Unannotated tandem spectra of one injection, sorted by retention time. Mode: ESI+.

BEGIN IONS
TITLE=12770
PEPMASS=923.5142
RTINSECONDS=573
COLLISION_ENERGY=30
184.0732 100
184.0933 7
242.2361 4
300.0139 13
301.0141 9
504.3470 7
524.3126 7
715.5235 4
806.5656 8
863.4635 4
END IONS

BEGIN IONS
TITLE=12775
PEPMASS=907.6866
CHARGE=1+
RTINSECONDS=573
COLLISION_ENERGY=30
99.1672 28
184.0737 100
207.4004 26
212.7723 25
END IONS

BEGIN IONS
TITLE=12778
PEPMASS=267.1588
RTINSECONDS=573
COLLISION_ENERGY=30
54.0344 80
55.9327 80
104.0951 90
112.0676 79
144.9310 84
152.1335 79
155.1074 83
156.1883 78
158.8307 79
174.2143 81
223.7935 77
229.0375 100
255.1798 81
257.2897 76
END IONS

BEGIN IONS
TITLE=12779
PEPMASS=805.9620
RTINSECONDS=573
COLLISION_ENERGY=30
86.0963 3
184.0733 100
END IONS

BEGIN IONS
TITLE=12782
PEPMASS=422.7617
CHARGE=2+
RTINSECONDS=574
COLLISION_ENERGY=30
104.2633 31
118.1278 32
205.8959 34
321.2091 29
341.1798 100
342.1831 43
398.0172 34
504.3472 98
END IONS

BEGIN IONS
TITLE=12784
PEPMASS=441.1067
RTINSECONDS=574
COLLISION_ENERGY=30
63.9639 100
90.8526 86
246.5736 87
439.1383 92
END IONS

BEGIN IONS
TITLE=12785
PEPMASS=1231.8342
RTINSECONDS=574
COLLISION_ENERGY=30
137.8712 8
146.9819 33
623.4996 11
645.4877 100
646.4902 34
678.0363 8
769.4731 44
770.4830 23
828.5522 39
829.5572 14
1178.9323 9
1179.3784 9
END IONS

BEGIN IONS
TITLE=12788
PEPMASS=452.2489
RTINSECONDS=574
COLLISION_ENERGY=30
89.0595 100
143.0048 93
245.1383 84
335.0233 89
END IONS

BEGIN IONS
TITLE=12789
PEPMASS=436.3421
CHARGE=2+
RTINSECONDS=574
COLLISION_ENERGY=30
91.2362 89
116.2870 86
120.6082 98
305.2386 90
486.0435 100
END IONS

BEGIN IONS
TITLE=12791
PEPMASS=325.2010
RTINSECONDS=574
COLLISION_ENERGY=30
56.0031 97
154.1631 89
285.8166 100
312.7424 78
END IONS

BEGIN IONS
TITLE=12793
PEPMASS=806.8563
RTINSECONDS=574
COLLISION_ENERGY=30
86.0963 3
184.0733 100
185.0764 3
END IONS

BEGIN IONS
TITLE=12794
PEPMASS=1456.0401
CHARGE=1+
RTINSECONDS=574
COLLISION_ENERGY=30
172.0448 6
184.0731 100
470.3599 5
700.6961 7
806.5709 8
END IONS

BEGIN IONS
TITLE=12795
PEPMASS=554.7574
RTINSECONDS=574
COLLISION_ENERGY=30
65.4965 89
79.1659 86
118.3414 100
END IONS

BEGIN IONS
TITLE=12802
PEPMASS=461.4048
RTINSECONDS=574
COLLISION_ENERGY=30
58.0536 86
96.0341 81
157.0142 95
210.0929 100
294.1301 93
369.1162 97
381.3078 100
415.8973 97
END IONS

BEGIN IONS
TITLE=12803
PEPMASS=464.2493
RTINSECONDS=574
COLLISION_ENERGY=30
53.7606 88
58.1615 88
130.9431 100
163.1920 90
197.9409 86
END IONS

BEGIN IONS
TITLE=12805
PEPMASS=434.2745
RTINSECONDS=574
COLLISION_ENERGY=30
78.7774 78
111.0731 83
159.5965 83
176.2383 89
194.5066 84
237.0269 100
275.5668 82
354.9956 100
END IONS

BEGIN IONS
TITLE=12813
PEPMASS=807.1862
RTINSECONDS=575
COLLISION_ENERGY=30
86.0963 3
184.0733 100
185.0766 5
END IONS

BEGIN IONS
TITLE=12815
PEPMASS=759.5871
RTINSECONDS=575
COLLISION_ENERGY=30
120.9524 5
184.0529 6
184.0733 100
185.0766 31
186.0777 26
259.2777 5
570.5477 19
END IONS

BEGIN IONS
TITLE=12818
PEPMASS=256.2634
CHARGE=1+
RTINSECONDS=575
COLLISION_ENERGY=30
70.2268 17
111.0444 22
149.5893 16
201.0735 16
256.2635 100
END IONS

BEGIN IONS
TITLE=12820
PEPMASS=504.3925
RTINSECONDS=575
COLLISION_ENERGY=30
68.0518 100
80.8799 95
343.6867 95
351.2974 91
417.1945 94
422.0556 97
END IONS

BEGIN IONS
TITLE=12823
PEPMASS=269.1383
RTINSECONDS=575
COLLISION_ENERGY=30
75.3947 81
75.6744 89
116.5377 88
117.2522 92
174.0044 93
204.2618 100
END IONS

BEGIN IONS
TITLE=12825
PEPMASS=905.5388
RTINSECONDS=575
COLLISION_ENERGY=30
284.0055 100
286.3049 100
353.7295 92
783.4001 95
END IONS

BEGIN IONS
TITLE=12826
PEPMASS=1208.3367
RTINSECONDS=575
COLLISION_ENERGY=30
137.0734 7
146.0907 7
146.9822 13
184.0731 100
260.1927 7
345.3506 7
488.1226 7
502.3277 9
524.3146 9
619.6878 7
621.4805 8
645.4842 29
769.4768 10
828.5569 8
END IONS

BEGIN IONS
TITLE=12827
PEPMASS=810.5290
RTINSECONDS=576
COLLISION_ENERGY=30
86.0963 5
124.9999 4
184.0733 100
185.0767 39
186.0778 32
187.0816 6
END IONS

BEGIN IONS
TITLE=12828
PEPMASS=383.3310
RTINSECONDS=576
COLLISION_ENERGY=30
76.0285 29
96.0726 25
198.9535 25
206.2533 28
338.8596 27
383.3325 100
END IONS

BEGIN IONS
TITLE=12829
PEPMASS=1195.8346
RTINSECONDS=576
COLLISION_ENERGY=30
146.9821 20
184.0731 100
190.1794 17
1047.6360 17
END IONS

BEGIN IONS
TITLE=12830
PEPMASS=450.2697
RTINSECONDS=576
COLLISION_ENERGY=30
50.5625 89
53.2346 79
55.8168 95
63.0259 100
72.7008 82
88.2729 83
104.0342 93
157.4987 94
199.8975 84
324.4590 93
END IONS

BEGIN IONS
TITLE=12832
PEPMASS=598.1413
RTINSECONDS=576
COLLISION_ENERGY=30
113.7496 100
214.4410 99
END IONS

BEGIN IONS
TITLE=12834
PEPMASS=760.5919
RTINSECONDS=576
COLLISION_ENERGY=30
104.8726 35
184.0728 100
185.0773 48
341.3030 79
493.1167 42
570.5398 43
571.5514 49
645.6021 44
649.3149 43
END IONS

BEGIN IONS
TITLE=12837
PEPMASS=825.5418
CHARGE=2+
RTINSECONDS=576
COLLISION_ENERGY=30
180.9530 13
184.0731 100
504.3424 18
524.3185 22
END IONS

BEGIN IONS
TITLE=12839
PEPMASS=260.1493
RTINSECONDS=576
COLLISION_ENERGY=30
57.1123 92
211.8893 100
END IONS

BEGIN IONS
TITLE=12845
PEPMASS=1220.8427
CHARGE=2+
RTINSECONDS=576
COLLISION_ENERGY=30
184.0734 100
185.0773 9
198.0914 7
287.5066 6
316.7299 6
504.3341 8
524.3157 19
645.4813 33
646.4946 15
769.4785 19
770.4862 12
828.5549 33
829.5515 19
END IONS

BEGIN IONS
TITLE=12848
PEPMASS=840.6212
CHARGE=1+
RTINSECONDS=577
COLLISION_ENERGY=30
90.0178 3
184.0732 100
185.0781 3
613.5094 2
660.2606 3
782.5682 5
END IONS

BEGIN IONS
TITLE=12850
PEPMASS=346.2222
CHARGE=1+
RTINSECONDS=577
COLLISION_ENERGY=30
64.9600 95
112.9566 100
130.1128 83
278.0922 86
END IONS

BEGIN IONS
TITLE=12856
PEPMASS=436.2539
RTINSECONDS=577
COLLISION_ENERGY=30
56.4567 100
97.5392 83
176.5869 84
186.2776 82
274.9674 94
296.1815 89
332.1816 85
END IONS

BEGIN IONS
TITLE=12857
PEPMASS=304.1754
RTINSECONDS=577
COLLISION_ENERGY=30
52.1954 88
59.5094 90
60.9495 82
73.4747 100
81.2639 83
81.4049 100
105.4549 92
220.4316 91
END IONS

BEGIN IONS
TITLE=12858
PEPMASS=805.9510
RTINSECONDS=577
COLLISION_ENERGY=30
86.0962 3
184.0733 100
END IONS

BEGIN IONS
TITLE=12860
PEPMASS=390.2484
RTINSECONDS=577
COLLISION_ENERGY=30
55.0992 18
64.8242 19
76.4158 17
142.2322 21
149.0233 100
169.0868 18
END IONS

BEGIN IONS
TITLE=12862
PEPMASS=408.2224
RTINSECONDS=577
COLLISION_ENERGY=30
51.0823 88
60.8428 84
66.0981 84
74.7325 96
92.3690 100
99.0438 87
171.6419 91
END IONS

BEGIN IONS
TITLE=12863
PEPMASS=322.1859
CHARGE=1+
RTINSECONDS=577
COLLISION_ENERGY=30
68.0471 86
80.7800 100
115.0081 100
128.2094 89
END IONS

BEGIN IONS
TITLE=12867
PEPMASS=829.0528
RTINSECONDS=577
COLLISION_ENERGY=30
95.0851 2
146.9817 71
184.0733 4
339.2890 5
487.2203 4
623.5045 9
624.5055 3
645.4853 100
646.4886 43
769.4769 25
770.4812 14
END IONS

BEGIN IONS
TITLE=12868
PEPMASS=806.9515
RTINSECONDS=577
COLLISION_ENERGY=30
86.0963 3
184.0734 100
185.0767 4
END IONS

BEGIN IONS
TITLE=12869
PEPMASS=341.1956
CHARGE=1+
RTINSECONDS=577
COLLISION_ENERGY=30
77.4620 86
89.8251 84
103.2384 100
104.2823 85
115.3703 89
131.9180 87
END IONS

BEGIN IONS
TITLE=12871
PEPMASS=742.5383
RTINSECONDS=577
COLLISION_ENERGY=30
95.0854 46
127.0292 20
184.0740 72
196.7886 21
570.5487 100
573.4911 75
620.9279 21
END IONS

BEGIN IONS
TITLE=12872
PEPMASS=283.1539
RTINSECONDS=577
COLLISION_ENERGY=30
104.1789 92
158.0895 100
165.3634 100
250.1058 94
END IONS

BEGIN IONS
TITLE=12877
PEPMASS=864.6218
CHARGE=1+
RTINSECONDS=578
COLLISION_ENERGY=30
184.0732 100
806.5683 6
END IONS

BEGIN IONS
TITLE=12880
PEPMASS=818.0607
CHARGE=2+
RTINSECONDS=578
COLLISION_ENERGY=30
184.0730 100
286.9070 5
524.3158 5
601.5193 19
612.5082 13
633.4885 11
634.4884 66
635.4946 17
645.4815 9
646.4877 6
649.5259 6
758.4800 44
759.4803 10
769.4664 6
END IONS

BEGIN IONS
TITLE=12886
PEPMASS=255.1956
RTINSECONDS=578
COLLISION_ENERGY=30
111.9382 92
210.3355 86
222.0321 86
242.1010 100
END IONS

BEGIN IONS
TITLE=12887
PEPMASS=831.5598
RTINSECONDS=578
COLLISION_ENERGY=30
146.9821 8
184.0731 100
207.8372 4
266.3231 4
445.7628 4
646.4885 4
647.4985 5
648.4954 13
810.5755 4
END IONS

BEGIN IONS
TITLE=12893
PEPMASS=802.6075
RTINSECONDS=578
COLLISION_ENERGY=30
146.9819 7
149.8854 3
184.0733 100
366.7335 4
619.4725 9
743.4553 4
744.5513 5
END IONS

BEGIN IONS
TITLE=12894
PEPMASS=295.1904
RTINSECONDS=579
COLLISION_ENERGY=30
53.4836 79
55.1403 100
75.6664 93
199.3904 91
END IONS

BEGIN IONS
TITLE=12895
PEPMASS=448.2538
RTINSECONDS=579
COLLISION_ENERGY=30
88.1119 100
99.0436 64
116.6306 67
163.6098 60
203.4490 56
END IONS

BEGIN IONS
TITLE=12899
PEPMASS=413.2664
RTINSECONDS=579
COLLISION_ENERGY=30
53.4869 100
60.5042 84
60.5657 80
90.5389 96
109.7141 85
413.2621 100
END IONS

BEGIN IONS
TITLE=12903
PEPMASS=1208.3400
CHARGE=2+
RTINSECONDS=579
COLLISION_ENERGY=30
172.0882 11
184.0737 100
273.8488 15
303.6946 13
524.3123 13
646.4852 15
677.0500 13
693.9099 14
769.4860 18
1000.0038 14
1126.7384 12
1165.4517 13
1714.5386 13
END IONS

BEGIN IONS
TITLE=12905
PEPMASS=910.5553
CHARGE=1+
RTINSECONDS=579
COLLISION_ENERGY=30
167.0681 34
168.0719 41
184.0742 49
316.2405 46
645.4855 100
769.4767 67
828.5532 78
END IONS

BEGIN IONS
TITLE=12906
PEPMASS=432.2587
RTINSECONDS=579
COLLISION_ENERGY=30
88.1115 87
99.0434 79
103.3632 86
245.5701 74
290.4571 100
END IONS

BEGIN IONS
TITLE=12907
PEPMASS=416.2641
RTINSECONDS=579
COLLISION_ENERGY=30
50.2477 74
60.8234 80
63.5695 76
64.1888 89
88.1126 100
111.4534 86
116.1148 84
116.3497 89
131.6058 82
138.3927 80
END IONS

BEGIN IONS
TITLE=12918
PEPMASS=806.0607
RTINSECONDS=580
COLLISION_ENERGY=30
86.0963 3
184.0733 100
END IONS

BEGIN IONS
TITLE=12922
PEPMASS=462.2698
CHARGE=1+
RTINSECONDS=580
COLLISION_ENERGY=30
107.8663 100
297.0165 80
END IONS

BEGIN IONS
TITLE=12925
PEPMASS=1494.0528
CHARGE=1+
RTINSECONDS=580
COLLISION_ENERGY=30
184.0729 100
834.3293 14
END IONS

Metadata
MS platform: Thermo Orbitrap ID-X Tribrid
Run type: pooled QC
Method: positive mode lipidomics, C18
Sample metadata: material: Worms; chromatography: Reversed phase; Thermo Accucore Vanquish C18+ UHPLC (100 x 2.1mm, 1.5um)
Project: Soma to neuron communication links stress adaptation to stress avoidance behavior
